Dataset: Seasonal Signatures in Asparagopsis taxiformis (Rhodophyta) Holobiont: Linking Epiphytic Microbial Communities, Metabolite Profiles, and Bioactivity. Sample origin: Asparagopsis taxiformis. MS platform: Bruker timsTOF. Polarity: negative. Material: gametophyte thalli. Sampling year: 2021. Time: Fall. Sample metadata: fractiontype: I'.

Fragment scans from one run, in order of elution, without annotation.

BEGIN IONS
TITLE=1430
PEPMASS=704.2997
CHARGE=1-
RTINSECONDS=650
312.2922 53
313.2950 24
571.3787 9
641.5710 33
642.5757 100
643.5751 60
644.5769 15
645.5762 8
702.5441 8
END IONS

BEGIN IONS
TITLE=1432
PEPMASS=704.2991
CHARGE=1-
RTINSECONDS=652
126.9988 9
312.2923 84
313.2946 12
367.3600 7
409.0215 8
553.2967 7
641.5739 43
642.5743 100
643.5761 52
644.5752 19
645.5683 8
667.6118 7
702.5405 8
END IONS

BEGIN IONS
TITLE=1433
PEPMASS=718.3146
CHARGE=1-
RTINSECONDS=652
312.2905 100
313.2940 22
END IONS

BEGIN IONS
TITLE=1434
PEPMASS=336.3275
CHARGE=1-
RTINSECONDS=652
336.3266 100
END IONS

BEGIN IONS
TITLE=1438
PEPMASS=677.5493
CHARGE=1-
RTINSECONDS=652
302.9893 64
343.0153 74
363.1888 62
601.4507 58
617.4847 100
END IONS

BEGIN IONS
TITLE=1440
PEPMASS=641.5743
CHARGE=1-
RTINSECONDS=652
161.0992 11
641.5712 100
END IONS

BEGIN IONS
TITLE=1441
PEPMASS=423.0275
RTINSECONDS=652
365.1641 100
END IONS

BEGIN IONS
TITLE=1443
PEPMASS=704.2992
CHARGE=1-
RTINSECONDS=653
126.9052 20
312.2882 83
313.2929 32
329.2926 9
388.2845 10
505.3952 11
641.5709 30
642.5435 7
642.5750 100
643.5459 7
643.5784 50
644.5657 29
644.8963 12
702.5491 11
702.6845 7
END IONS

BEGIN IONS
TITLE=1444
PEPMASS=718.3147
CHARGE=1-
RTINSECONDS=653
312.2905 100
313.2945 23
END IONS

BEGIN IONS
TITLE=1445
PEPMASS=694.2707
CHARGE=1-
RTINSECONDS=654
531.3734 83
677.4544 100
END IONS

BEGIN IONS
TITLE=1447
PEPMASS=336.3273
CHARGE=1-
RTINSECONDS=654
336.3281 100
END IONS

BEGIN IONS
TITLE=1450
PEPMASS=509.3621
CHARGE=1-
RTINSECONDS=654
434.2702 100
END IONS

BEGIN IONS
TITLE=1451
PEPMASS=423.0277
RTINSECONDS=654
423.4225 100
END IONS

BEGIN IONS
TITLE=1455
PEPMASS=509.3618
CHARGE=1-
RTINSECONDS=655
433.2635 100
END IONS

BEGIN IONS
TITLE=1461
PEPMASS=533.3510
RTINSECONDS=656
473.3855 100
474.3868 31
475.3864 8
533.3528 8
END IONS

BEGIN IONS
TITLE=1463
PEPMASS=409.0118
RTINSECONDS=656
389.2549 53
390.2411 26
390.2560 100
407.2657 48
END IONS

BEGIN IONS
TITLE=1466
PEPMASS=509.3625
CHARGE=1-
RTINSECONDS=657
363.1796 100
377.1758 83
END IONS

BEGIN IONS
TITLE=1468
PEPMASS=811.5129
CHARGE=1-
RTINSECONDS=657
281.2460 11
811.5154 100
END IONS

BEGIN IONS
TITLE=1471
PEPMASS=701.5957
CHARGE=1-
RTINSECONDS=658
312.2800 4
312.2915 21
641.5736 100
642.5750 61
643.5775 17
END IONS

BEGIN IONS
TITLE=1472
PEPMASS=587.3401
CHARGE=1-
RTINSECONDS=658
112.9863 50
255.2352 42
533.3477 100
534.3598 47
END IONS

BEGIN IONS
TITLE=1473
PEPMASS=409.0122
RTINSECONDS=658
389.2527 100
390.2599 69
END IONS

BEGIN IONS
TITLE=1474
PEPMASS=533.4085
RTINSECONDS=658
473.3866 100
474.3883 39
475.3868 5
END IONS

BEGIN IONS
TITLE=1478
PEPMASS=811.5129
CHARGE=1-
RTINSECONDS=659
112.9828 5
329.2927 8
535.3472 5
811.5120 100
END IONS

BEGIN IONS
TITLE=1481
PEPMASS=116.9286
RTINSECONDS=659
100.9267 52
116.9296 100
END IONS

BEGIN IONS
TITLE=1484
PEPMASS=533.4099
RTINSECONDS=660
473.3853 100
474.3875 29
475.3915 5
END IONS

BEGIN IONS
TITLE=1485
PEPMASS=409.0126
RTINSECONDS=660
389.2576 100
390.2556 83
END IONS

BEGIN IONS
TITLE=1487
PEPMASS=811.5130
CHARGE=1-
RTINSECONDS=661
329.2913 5
811.5131 100
END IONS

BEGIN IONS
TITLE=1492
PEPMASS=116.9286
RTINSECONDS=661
100.9259 38
116.9287 100
END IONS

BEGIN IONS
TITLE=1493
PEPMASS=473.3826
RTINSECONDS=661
219.0877 6
387.2756 5
457.3542 11
473.3851 100
END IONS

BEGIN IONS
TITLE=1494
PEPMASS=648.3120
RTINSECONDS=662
174.0800 100
END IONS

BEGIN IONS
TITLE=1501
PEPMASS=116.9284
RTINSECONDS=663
100.9263 44
116.9282 100
END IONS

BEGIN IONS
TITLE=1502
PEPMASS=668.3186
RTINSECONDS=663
116.9270 58
195.1046 68
533.3518 59
620.4805 100
END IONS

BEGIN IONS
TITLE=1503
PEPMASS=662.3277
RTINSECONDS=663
363.1854 38
381.1993 6
531.3752 35
532.3680 6
601.4517 36
601.4803 7
602.4556 11
617.4821 100
618.4858 28
END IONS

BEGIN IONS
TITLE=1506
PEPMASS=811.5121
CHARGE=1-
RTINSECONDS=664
126.9047 4
161.1006 6
227.2048 5
811.5125 100
END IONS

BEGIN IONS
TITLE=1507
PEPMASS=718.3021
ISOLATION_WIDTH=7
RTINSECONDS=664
312.2908 100
313.2939 20
423.0260 10
598.2772 3
718.3132 10
719.3178 4
END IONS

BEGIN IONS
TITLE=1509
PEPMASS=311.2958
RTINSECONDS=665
311.1646 12
311.2964 100
END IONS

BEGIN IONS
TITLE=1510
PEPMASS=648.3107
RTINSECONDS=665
112.9864 100
END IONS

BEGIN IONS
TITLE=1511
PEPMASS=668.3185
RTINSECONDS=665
116.9284 100
255.2298 99
581.2938 58
END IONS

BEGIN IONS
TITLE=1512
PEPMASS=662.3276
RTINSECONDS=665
126.9048 10
363.1852 61
531.3724 65
601.4489 47
601.4761 9
602.4255 9
602.4528 15
615.8610 9
617.4833 100
618.4825 37
END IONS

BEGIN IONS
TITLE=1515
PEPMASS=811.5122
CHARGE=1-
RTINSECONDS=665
186.0628 6
255.2323 8
277.1758 11
811.5112 100
END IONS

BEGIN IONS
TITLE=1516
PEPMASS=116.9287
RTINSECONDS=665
100.9259 63
116.9285 100
END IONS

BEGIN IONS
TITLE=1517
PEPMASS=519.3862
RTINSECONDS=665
473.3858 100
474.3872 24
475.3760 5
475.3960 7
END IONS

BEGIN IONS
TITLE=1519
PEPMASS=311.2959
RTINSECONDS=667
264.2690 11
311.2943 100
END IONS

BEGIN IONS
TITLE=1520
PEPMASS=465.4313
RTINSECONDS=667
196.0554 11
389.2572 19
405.2855 13
407.2654 86
465.4298 100
END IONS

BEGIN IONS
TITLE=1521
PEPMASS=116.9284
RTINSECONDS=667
100.9257 39
116.9283 100
END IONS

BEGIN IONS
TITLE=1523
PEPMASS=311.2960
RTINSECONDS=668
264.2687 9
274.8833 22
311.2980 100
END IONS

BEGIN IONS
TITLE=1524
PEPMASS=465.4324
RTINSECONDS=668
367.3592 10
389.2549 22
407.2662 79
465.4310 100
END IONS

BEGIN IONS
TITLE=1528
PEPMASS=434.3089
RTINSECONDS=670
312.2902 100
337.3098 51
END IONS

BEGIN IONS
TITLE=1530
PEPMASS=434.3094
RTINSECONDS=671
139.0194 98
312.2934 100
366.1923 58
END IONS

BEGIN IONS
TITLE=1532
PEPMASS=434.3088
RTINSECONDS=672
312.2900 100
END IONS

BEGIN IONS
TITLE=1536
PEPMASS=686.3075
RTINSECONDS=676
312.2834 29
312.2929 25
641.5745 100
642.5742 54
END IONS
